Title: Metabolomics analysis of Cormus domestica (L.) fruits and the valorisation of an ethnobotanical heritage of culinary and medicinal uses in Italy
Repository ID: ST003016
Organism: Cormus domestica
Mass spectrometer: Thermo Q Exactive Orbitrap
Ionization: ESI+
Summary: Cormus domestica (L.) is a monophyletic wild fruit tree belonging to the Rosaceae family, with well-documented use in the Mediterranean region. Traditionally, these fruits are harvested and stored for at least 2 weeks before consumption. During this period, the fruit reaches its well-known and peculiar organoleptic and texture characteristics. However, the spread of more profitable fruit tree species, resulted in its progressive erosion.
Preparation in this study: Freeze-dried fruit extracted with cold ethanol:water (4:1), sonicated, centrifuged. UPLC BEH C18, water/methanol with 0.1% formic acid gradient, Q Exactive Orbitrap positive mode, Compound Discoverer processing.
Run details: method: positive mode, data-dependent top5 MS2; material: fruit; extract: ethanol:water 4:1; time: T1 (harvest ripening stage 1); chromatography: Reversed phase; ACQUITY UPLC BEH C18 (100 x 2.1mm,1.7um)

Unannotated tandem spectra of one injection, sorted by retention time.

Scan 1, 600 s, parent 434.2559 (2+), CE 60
peak_mz,I(rel)
83.010,2
89.060,3
91.054,2
91.462,2
93.948,3
111.042,3
121.065,4
127.036,2
155.068,3
199.095,3
243.121,3
271.150,2
287.147,2
331.171,2
419.225,2
434.257,100
845.524,75
846.528,9

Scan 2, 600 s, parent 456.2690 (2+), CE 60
peak_mz,I(rel)
73.028,2
89.060,3
91.054,1
93.070,1
98.840,2
105.045,1
111.042,2
114.066,1
121.065,3
127.037,1
133.086,1
155.068,1
199.094,1
287.147,1
375.200,1
456.270,100
889.550,40
890.554,7

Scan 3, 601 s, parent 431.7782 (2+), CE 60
peak_mz,I(rel)
89.060,22
91.054,6
111.042,6
118.078,5
121.065,12
133.086,9
233.190,6
407.205,8
451.230,5
481.263,8
525.289,12
569.315,10
669.420,9
713.444,11
733.399,100
734.404,13
845.525,46
846.528,6

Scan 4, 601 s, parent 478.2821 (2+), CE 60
peak_mz,I(rel)
73.028,2
89.060,2
91.054,1
111.042,3
119.570,1
121.065,2
127.037,1
155.068,1
199.094,2
243.121,1
271.152,1
287.146,1
331.174,1
375.201,1
478.283,100
507.277,1
933.576,23
934.582,4

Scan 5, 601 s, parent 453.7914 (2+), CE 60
peak_mz,I(rel)
89.060,38
91.054,9
121.065,17
133.086,13
233.190,7
407.204,9
451.231,9
481.265,7
525.290,15
569.314,16
613.340,9
669.417,8
713.447,16
757.471,16
777.426,100
778.429,12
845.522,12
889.550,31

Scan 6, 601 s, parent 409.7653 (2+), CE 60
peak_mz,I(rel)
57.070,94
83.011,4
89.060,13
111.042,7
121.065,7
133.086,6
199.095,4
287.147,4
451.233,5
463.251,4
481.264,6
525.289,6
625.394,7
669.418,9
689.373,100
690.375,10
801.499,74
802.499,10

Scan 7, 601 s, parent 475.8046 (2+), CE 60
peak_mz,I(rel)
89.060,44
91.054,11
121.065,19
133.086,20
233.191,10
407.205,13
451.232,12
525.290,14
569.314,19
613.342,19
657.367,12
713.448,15
757.472,20
801.500,16
821.451,100
822.455,14
889.550,22
933.573,22

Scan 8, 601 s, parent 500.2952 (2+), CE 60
peak_mz,I(rel)
89.060,1
91.460,1
111.042,2
121.065,1
125.073,2
127.037,1
155.068,1
199.094,1
243.121,1
271.152,1
287.147,1
331.173,1
375.199,1
463.253,1
500.296,100
551.304,1
977.603,14
978.609,3

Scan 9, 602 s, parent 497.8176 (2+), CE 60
peak_mz,I(rel)
89.060,58
91.054,16
121.065,15
133.086,23
233.190,18
525.286,13
569.313,25
613.344,36
657.373,13
701.391,19
757.478,16
801.502,33
845.521,24
865.305,12
865.474,100
866.477,24
933.576,21
977.591,16

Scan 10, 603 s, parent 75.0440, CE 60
peak_mz,I(rel)
74.988,1
75.044,100
75.100,33

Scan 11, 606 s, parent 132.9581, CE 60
peak_mz,I(rel)
56.942,7
59.930,3
68.982,25
72.937,3
86.993,72
90.948,3
91.024,6
101.008,5
104.963,3
105.003,100
109.035,2
119.019,33
123.014,17

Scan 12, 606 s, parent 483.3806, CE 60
peak_mz,I(rel)
81.070,1
109.102,1
112.864,1
120.071,1
120.844,2
212.224,1
393.696,1
412.054,1
450.686,1
483.382,100

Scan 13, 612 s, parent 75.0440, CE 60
peak_mz,I(rel)
74.988,1
75.044,100
75.100,31

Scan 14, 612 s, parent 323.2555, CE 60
peak_mz,I(rel)
55.054,7
57.070,9
67.054,11
69.070,10
91.054,12
95.049,7
95.085,9
105.070,12
290.974,9
323.256,100

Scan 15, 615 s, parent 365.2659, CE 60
peak_mz,I(rel)
81.070,3
88.076,4
92.129,1
95.086,1
110.018,1
119.146,2
203.053,2
365.266,100

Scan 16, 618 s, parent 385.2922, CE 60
peak_mz,I(rel)
96.323,2
324.326,1
385.293,100

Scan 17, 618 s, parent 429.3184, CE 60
peak_mz,I(rel)
107.329,2
261.131,1
429.319,100

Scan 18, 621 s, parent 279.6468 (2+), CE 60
peak_mz,I(rel)
56.965,84
58.065,20
67.054,40
81.070,26
86.096,77
104.107,100
125.000,32
129.524,41
131.002,31
136.931,31
138.530,92
148.532,33
154.942,36
157.538,95
166.543,30
172.952,31
184.074,65
198.968,26

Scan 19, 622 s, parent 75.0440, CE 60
peak_mz,I(rel)
74.988,1
75.044,100
75.100,28

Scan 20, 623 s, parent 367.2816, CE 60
peak_mz,I(rel)
53.039,1
55.000,1
55.054,1
55.057,1
67.054,1
69.070,2
81.070,4
84.960,2
89.092,2
90.977,2
104.875,1
109.102,2
123.117,2
145.102,2
173.954,1
219.038,2
287.314,2
367.283,100

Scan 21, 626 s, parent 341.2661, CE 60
peak_mz,I(rel)
60.081,1
90.977,1
341.267,100

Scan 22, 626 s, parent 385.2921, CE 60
peak_mz,I(rel)
90.977,1
96.322,2
385.293,100

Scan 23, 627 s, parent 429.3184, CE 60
peak_mz,I(rel)
56.965,1
57.070,1
81.070,1
84.960,2
90.977,1
95.085,1
152.914,1
317.136,1
369.230,1
379.219,1
429.319,100

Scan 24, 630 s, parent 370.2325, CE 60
peak_mz,I(rel)
90.977,100
302.246,37

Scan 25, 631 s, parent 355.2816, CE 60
peak_mz,I(rel)
67.054,1
81.070,1
95.086,1
355.282,100

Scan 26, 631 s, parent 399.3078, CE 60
peak_mz,I(rel)
217.105,1
399.309,100

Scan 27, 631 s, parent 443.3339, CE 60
peak_mz,I(rel)
110.833,1
443.335,100

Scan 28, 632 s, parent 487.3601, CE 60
peak_mz,I(rel)
121.839,2
487.361,100

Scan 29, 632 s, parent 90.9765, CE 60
peak_mz,I(rel)
59.049,100
62.982,93
65.038,23

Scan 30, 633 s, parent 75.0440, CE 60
peak_mz,I(rel)
74.988,1
75.044,100
75.100,25

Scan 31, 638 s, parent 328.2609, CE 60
peak_mz,I(rel)
61.035,7
226.083,8
328.262,100

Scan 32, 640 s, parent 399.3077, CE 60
peak_mz,I(rel)
55.054,1
57.070,1
67.054,1
69.070,1
81.070,1
84.960,1
241.143,1
296.297,2
345.777,1
399.309,100

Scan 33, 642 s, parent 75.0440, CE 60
peak_mz,I(rel)
75.044,100
75.100,25

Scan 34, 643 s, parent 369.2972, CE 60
peak_mz,I(rel)
56.965,1
70.065,1
88.076,5
369.298,100

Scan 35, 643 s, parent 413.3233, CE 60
peak_mz,I(rel)
171.005,1
189.016,1
301.142,2
353.213,2
413.324,100

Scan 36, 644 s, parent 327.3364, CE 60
peak_mz,I(rel)
55.054,67
57.070,100
67.054,87
67.932,55
71.086,74
81.070,87
84.972,60
95.086,77

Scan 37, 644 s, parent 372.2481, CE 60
peak_mz,I(rel)
90.977,100
304.261,8

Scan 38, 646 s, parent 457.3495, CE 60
peak_mz,I(rel)
50.814,2
50.817,3
114.337,2
457.351,100

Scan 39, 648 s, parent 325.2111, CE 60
peak_mz,I(rel)
55.054,1
56.965,1
57.070,1
67.054,1
69.070,1
79.054,1
81.070,1
82.909,1
84.960,1
91.054,1
95.085,1
109.101,1
153.148,1
196.865,1
228.096,1
282.879,1
325.212,100

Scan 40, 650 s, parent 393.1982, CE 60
peak_mz,I(rel)
56.965,3
67.920,2
81.070,3
84.960,5
90.977,7
98.984,4
109.102,4
149.024,4
150.027,5
151.028,3
195.062,2
281.171,4
288.200,3
325.212,100
365.254,5

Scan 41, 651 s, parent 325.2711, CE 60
peak_mz,I(rel)
55.054,7
56.965,3
67.054,8
69.070,4
79.054,6
81.070,7
84.960,9
95.086,7
105.070,4
121.101,4
212.020,5
293.138,5
325.272,100

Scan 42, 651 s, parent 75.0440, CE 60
peak_mz,I(rel)
74.988,1
75.044,100
75.100,28

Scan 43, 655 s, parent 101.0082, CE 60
peak_mz,I(rel)
59.049,100
69.070,30

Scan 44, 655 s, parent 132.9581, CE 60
peak_mz,I(rel)
56.942,4
59.930,2
68.982,28
72.937,3
86.993,75
91.024,6
101.008,5
105.003,100
109.035,2
119.019,31
123.014,17

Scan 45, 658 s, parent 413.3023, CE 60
peak_mz,I(rel)
56.965,1
67.055,1
81.911,1
95.107,1
97.965,1
171.005,3
189.016,5
301.142,13
413.304,100

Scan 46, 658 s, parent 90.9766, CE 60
peak_mz,I(rel)
59.049,58
62.947,23
62.982,100
66.041,17
90.977,27

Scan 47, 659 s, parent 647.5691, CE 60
peak_mz,I(rel)
71.948,3
71.953,3
161.891,1
647.571,100

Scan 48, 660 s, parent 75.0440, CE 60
peak_mz,I(rel)
74.988,1
75.044,100
75.100,29

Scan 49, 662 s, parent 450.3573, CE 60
peak_mz,I(rel)
60.081,100

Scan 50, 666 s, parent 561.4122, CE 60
peak_mz,I(rel)
68.023,1
83.011,1
90.977,1
98.034,1
111.042,3
127.037,3
199.094,1
220.935,1
288.924,1
561.413,100

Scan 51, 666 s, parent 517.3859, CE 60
peak_mz,I(rel)
83.010,2
112.049,1
333.169,1
405.262,1
517.387,100

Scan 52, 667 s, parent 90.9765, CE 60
peak_mz,I(rel)
59.049,56
62.982,100
81.903,28

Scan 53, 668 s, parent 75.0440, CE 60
peak_mz,I(rel)
74.988,1
75.044,100
75.100,27

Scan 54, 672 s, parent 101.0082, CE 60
peak_mz,I(rel)
59.049,100
69.070,28

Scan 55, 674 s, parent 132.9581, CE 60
peak_mz,I(rel)
56.942,2
68.982,16
77.008,2
86.993,53
91.024,6
101.008,3
105.003,100
109.035,3
119.019,30
123.014,22

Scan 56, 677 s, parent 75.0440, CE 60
peak_mz,I(rel)
74.988,1
75.044,100
75.100,34

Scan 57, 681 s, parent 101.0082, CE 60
peak_mz,I(rel)
59.049,100
69.070,31

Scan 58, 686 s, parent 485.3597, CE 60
peak_mz,I(rel)
60.081,4
73.783,4
97.410,5
147.616,5
164.956,5
221.719,5
485.360,100

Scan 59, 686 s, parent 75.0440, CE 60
peak_mz,I(rel)
74.988,1
75.044,100
75.100,36

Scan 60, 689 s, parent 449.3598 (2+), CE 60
peak_mz,I(rel)
90.977,2
112.339,2
158.964,1
207.029,2
337.235,5
449.361,100
